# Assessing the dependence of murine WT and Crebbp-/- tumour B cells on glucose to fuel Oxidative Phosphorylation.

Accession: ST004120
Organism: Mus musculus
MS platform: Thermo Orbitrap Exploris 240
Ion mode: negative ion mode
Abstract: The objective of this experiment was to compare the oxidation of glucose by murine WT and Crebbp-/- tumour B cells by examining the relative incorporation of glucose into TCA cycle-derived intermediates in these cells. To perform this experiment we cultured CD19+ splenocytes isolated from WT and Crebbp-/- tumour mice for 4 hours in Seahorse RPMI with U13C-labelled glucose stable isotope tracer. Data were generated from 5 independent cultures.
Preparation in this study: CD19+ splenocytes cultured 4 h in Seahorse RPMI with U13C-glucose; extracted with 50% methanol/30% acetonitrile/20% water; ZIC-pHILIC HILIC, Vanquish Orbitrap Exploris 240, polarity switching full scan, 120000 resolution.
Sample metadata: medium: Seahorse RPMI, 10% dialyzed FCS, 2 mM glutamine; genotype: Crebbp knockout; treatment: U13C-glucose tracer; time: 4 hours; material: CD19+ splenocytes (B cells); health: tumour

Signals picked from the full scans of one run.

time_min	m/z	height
2.76	262.145	4.1e4
2.76	141.029	3.8e4
2.80	133.051	5.9e4
2.80	185.112	4.4e4
2.80	222.077	3.7e4
2.82	90.019	6.5e5
2.82	178.051	6.3e5
2.85	106.041	1.7e5
2.85	378.146	1.1e5
2.85	426.286	1.1e5
2.85	207.066	6.4e4
2.85	399.124	6.2e4
2.87	87.009	5.6e5
2.87	179.035	8.4e4
2.88	180.057	6.4e4
2.91	170.997	6.2e5
2.94	389.139	5.3e4
2.96	149.108	6.2e5
2.96	134.061	1.2e5
2.98	73.030	6.2e5
2.98	272.019	1.0e5
2.98	110.976	1.0e5
2.98	155.002	4.4e4
2.98	429.191	4.3e4
2.99	165.021	9.5e4
3.01	159.066	3.1e5
3.01	395.090	5.3e4
3.01	166.061	4.8e4
3.01	255.230	4.6e4
3.04	290.029	7.7e4
3.04	213.108	7.1e4
3.05	312.011	7.0e4
3.05	505.151	4.8e4
3.05	633.260	4.5e4
3.10	79.957	1.0e5
3.12	106.041	2.2e5
3.12	107.036	5.4e4
3.13	220.936	6.1e4
3.15	80.012	4.6e4
3.15	527.133	4.6e4
